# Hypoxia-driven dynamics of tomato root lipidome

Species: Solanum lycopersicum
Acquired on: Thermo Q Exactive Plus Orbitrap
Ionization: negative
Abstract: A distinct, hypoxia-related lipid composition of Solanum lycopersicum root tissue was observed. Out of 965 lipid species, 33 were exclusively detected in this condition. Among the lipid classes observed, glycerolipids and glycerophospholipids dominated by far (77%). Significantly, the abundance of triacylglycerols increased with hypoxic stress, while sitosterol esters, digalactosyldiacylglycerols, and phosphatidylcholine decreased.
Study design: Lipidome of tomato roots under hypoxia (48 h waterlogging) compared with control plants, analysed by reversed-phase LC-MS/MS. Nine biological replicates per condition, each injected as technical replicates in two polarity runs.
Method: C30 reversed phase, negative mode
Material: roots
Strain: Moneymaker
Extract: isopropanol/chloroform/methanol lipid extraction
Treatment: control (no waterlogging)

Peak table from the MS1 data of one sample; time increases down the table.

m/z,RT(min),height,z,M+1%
117.9349,24.95,8.5e5,-,-
115.9193,24.97,8.6e6,-,-
132.9221,24.97,3.7e6,-,-
100.9321,24.97,1.9e6,-,-
116.9195,24.97,9.9e5,1,7
134.8933,25.11,1.9e6,-,-
258.9006,25.17,1.4e6,-,-
117.9349,25.17,7.2e5,-,-
132.9221,25.27,2.1e6,-,-
132.9221,25.48,2.1e6,-,-
113.9875,25.72,7.1e5,-,-
116.9195,25.74,7.8e5,-,-
116.9196,25.83,7.7e5,-,-
132.9221,25.88,2.5e6,-,-
248.9602,25.91,1.1e6,1,5
134.8934,26.11,1.1e6,-,-
669.6193,26.26,6.8e5,1,56
113.9875,26.34,7.5e5,-,-
117.9349,26.34,6.8e5,-,-
116.9195,26.39,8.1e5,-,-
158.9744,26.40,9.6e6,1,3
132.9221,26.40,2.6e6,-,-
100.9321,26.40,1.6e6,-,-
159.9745,26.40,1.1e6,1,11
116.9196,26.42,7.8e5,-,-
117.9349,26.43,7.3e5,-,-
248.9602,26.55,2.2e6,1,4
271.0160,26.55,8.2e5,1,7
197.9624,26.55,6.9e5,-,-
941.7448,26.63,1.1e6,1,73
113.9875,26.71,7.1e5,-,-
113.9875,26.92,7.3e5,-,-
116.9194,26.96,7.7e5,-,-
117.9349,26.96,7.1e5,-,-
100.9321,26.98,1.7e6,-,-
113.9875,26.98,7.5e5,-,-
697.6504,27.00,1.2e6,1,52
248.9602,27.05,2.9e6,1,4
197.9624,27.05,7.9e5,-,-
113.9875,27.19,7.0e5,-,-
113.9875,27.32,7.0e5,-,-
969.7762,27.37,1.1e6,1,65
113.9875,27.47,7.6e5,-,-
725.6817,27.61,8.7e5,1,47
132.9221,27.71,2.4e6,-,-
100.9321,27.92,1.6e6,-,-
116.9195,27.94,7.1e5,-,-
117.9349,27.94,6.8e5,-,-
113.9875,28.09,7.3e5,-,-
132.9221,28.19,2.3e6,-,-
294.9502,28.24,1.2e6,1,12
280.8982,28.24,8.2e5,-,-
132.9222,28.40,2.1e6,-,-
113.9875,28.61,6.9e5,-,-
212.9103,28.64,4.5e6,-,-
197.9624,28.67,1.5e6,-,-
248.9602,28.82,4.9e6,1,5
113.9875,29.11,6.9e5,-,-
134.8934,29.32,1.1e6,-,-
134.8934,29.40,1.1e6,-,-
134.8934,30.17,8.9e5,-,-
212.8491,30.36,8.5e5,-,-
134.8934,30.47,7.7e5,-,-
197.8073,30.73,1.3e6,-,-
195.8102,30.73,1.1e6,1,3
226.9781,31.05,4.8e6,1,5
113.9875,31.42,7.3e5,-,-
113.9875,32.19,7.4e5,-,-
113.9875,32.78,7.9e5,-,-
113.9875,33.17,7.8e5,-,-
271.0160,33.33,1.7e6,-,-
100.9322,33.42,7.5e5,-,-
113.9875,33.63,7.7e5,-,-
100.9322,33.94,7.5e5,-,-
100.9321,34.18,7.5e5,-,-
113.9875,34.25,8.3e5,-,-
113.9875,34.48,7.7e5,-,-
100.9321,34.51,8.0e5,-,-
100.9321,34.72,8.0e5,-,-
113.9875,34.89,7.5e5,-,-
113.9875,35.06,7.6e5,-,-
100.9321,35.10,8.0e5,-,-
113.9875,35.24,7.5e5,-,-
113.9875,35.41,7.4e5,-,-
113.9875,35.47,7.9e5,-,-
113.9875,35.71,7.9e5,-,-
113.9875,35.85,7.9e5,-,-
100.9321,35.87,7.5e5,-,-
113.9875,36.20,7.5e5,-,-
113.9875,36.31,7.4e5,-,-
113.9875,36.36,8.6e5,-,-
100.9321,36.38,7.5e5,-,-
113.9875,36.53,8.0e5,-,-
113.9875,36.93,8.1e5,-,-
113.9875,37.00,7.7e5,-,-
113.9875,37.07,8.0e5,-,-
100.9321,37.07,7.5e5,-,-
100.9321,37.34,7.2e5,-,-
100.9321,37.42,7.4e5,-,-
100.9321,37.47,6.9e5,-,-
